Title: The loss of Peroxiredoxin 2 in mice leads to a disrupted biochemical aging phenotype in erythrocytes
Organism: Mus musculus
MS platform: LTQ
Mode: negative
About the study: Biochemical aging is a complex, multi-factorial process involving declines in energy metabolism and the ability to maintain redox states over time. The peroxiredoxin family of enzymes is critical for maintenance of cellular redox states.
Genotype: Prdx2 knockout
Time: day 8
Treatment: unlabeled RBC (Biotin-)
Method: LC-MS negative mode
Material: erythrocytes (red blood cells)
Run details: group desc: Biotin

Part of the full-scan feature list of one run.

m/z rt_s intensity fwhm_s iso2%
671.3 295 2.4e3 4 -
352.2 295 2.1e3 6 -
688.3 295 2.0e3 3 -
347.4 295 1.8e3 9 -
499.4 295 1.8e3 4 -
494.3 295 1.8e3 5 -
461.4 295 1.7e3 2 -
617.5 295 1.5e3 5 -
905.8 295 1.4e3 3 -
445.3 295 1.4e3 5 -
251.8 296 1.5e4 3 -
379.0 296 1.1e4 2 -
250.1 296 7.1e3 2 -
335.5 296 4.9e3 2 -
822.3 296 4.5e3 3 -
396.3 296 4.3e3 6 -
502.1 296 4.3e3 3 -
685.4 296 4.2e3 4 -
772.5 296 3.4e3 1 -
348.5 296 3.1e3 5 -
567.6 296 3.0e3 3 -
455.7 296 2.8e3 4 -
626.2 296 2.8e3 2 -
355.4 296 2.8e3 4 -
540.2 296 2.1e3 5 -
465.7 296 2.0e3 7 -
836.9 296 1.8e3 3 -
487.6 296 1.6e3 8 -
814.5 296 1.6e3 2 -
663.4 296 1.5e3 3 -
380.1 296 1.6e4 2 -
250.9 296 1.1e4 18 -
316.6 296 7.3e3 6 -
400.9 296 6.4e3 11 -
305.3 296 6.2e3 2 -
202.2 296 5.3e3 2 -
480.5 296 4.5e3 3 -
604.1 296 4.0e3 4 -
526.4 296 2.9e3 2 -
463.3 296 2.8e3 4 -
677.6 296 2.6e3 2 -
568.7 296 2.6e3 2 -
813.2 296 2.4e3 2 -
842.3 296 2.3e3 2 -
608.2 296 2.2e3 6 -
874.2 296 2.1e3 3 -
490.8 296 2.0e3 6 -
556.9 296 2.0e3 12 -
464.2 296 1.9e3 6 -
444.5 296 1.8e3 5 -
508.3 296 1.6e3 2 -
821.2 296 1.4e3 9 -
376.2 296 1.5e4 2 -
187.3 296 1.3e4 4 -
144.4 296 1.1e4 5 -
266.3 296 6.5e3 3 -
356.6 296 5.7e3 20 -
847.3 296 5.3e3 2 -
222.2 296 4.0e3 2 -
140.3 296 3.4e3 14 -
370.2 296 3.1e3 3 -
413.2 296 3.1e3 2 -
715.8 296 2.5e3 2 -
865.7 296 2.4e3 2 -
454.4 296 2.3e3 2 -
546.8 296 2.1e3 3 -
472.9 296 2.1e3 2 -
402.8 296 2.0e3 2 -
584.2 296 1.9e3 6 -
491.4 296 1.7e3 5 -
712.5 296 1.6e3 4 -
624.7 296 1.6e3 5 -
616.5 296 1.5e3 7 -
342.8 297 3.5e3 4 -
600.4 297 2.8e3 2 -
315.0 297 2.7e3 4 -
460.9 297 2.3e3 2 -
666.5 297 2.1e3 3 -
503.3 297 1.5e3 5 -
637.0 297 1.5e3 2 -
428.1 297 1.4e3 3 -
763.2 297 1.4e3 8 -
373.6 297 3.6e3 5 -
322.8 297 2.8e3 9 -
477.9 297 2.2e3 4 -
452.0 297 1.6e3 6 -
434.9 297 1.6e3 5 -
360.2 298 1.0e4 2 -
311.2 298 9.0e3 2 -
336.9 298 2.6e3 4 -
403.3 298 2.6e3 2 -
349.0 298 2.2e3 3 -
350.7 298 2.2e3 4 -
357.7 298 2.1e3 3 -
337.9 298 1.6e3 3 -
520.4 298 1.5e3 5 -
863.3 298 3.4e3 2 -
288.4 298 2.2e3 2 -
542.4 298 2.1e3 3 -
340.5 298 2.0e3 4 -
374.7 298 1.8e3 5 -
394.0 298 1.6e3 3 -
308.5 298 1.6e3 6 -
418.2 298 5.1e3 5 -
872.5 298 2.5e3 4 -
359.2 298 2.0e3 5 -
439.8 298 1.7e3 2 -
556.2 298 1.6e3 6 -
446.9 298 1.6e3 3 -
369.4 298 1.5e3 5 -
678.1 298 1.3e3 3 -
480.3 299 3.5e3 3 -
434.4 299 2.5e3 2 -
442.2 299 2.2e3 3 -
849.3 299 1.8e3 2 -
407.8 299 1.4e3 3 -
399.2 299 7.3e3 3 -
456.2 299 4.4e3 2 -
371.4 299 2.2e3 6 -
398.5 299 2.2e3 3 -
264.4 300 2.8e3 7 -
526.2 300 2.5e3 3 -
433.3 300 2.4e3 2 -
403.9 300 2.3e3 3 -
415.7 300 1.9e3 4 -
735.7 300 1.8e3 2 -
416.7 300 1.6e3 3 -
670.1 300 1.6e3 2 -
393.0 300 1.6e3 5 -
875.3 300 1.5e3 2 -
495.3 300 1.4e3 6 -
653.1 300 4.0e3 1 -
338.6 300 3.1e3 7 -
631.1 300 2.8e3 2 -
358.5 300 2.4e3 2 -
310.2 300 1.9e3 2 -
321.5 300 1.6e3 11 -
449.2 301 1.2e4 2 -
658.9 301 5.3e3 2 -
389.0 301 2.9e3 3 -
390.3 301 2.1e3 2 -
388.0 301 1.9e3 8 -
110.2 301 1.7e3 9 -
504.2 302 1.1e4 2 -
266.4 302 7.5e3 2 -
286.7 302 3.2e3 6 -
448.5 302 1.9e3 5 -
463.7 302 1.8e3 5 -
873.4 302 3.0e3 2 -
497.4 302 1.7e3 2 -
837.5 302 1.5e3 4 -
373.8 302 2.7e3 3 -
336.4 302 2.2e3 3 -
368.8 302 1.7e3 4 -
519.4 302 1.5e3 3 -
247.3 302 1.3e3 4 -
99.2 303 1.2e4 21 -
648.1 303 5.0e3 2 -
372.7 303 4.7e3 7 -
302.8 303 3.2e3 3 -
490.6 303 3.2e3 3 -
459.0 303 1.8e3 2 -
662.1 303 1.4e3 3 -
330.5 303 6.4e3 9 -
344.7 303 5.1e3 4 -
248.2 303 2.5e3 6 -
422.4 303 1.4e3 5 -
884.3 303 1.4e3 7 -
407.3 304 1.1e4 2 -
358.6 304 3.8e3 3 -
387.3 304 3.4e3 2 -
249.2 304 3.0e3 6 -
758.2 304 2.7e3 3 -
476.3 304 2.5e3 3 -
359.8 304 2.4e3 2 -
388.5 304 2.0e3 2 -
437.0 304 1.7e3 3 -
588.6 304 1.4e3 4 -
716.3 304 1.3e3 3 -
392.5 304 3.9e3 3 -
386.6 304 3.3e3 4 -
287.1 304 3.1e3 5 -
428.4 304 2.9e3 5 -
453.4 304 2.5e3 3 -
885.4 304 2.3e3 3 -
498.6 304 2.1e3 4 -
276.1 304 1.8e3 3 -
288.3 304 1.8e3 3 -
868.4 304 1.6e3 2 -
534.5 304 1.4e3 3 -
842.5 304 1.4e3 3 -
449.3 305 9.4e3 2 14
510.4 305 6.0e3 2 -
860.0 305 5.6e3 6 -
268.3 305 4.9e3 2 -
464.4 305 2.8e3 2 -
821.2 305 2.8e3 3 -
249.4 305 2.4e3 4 -
435.5 305 2.4e3 3 -
518.9 305 2.3e3 2 -
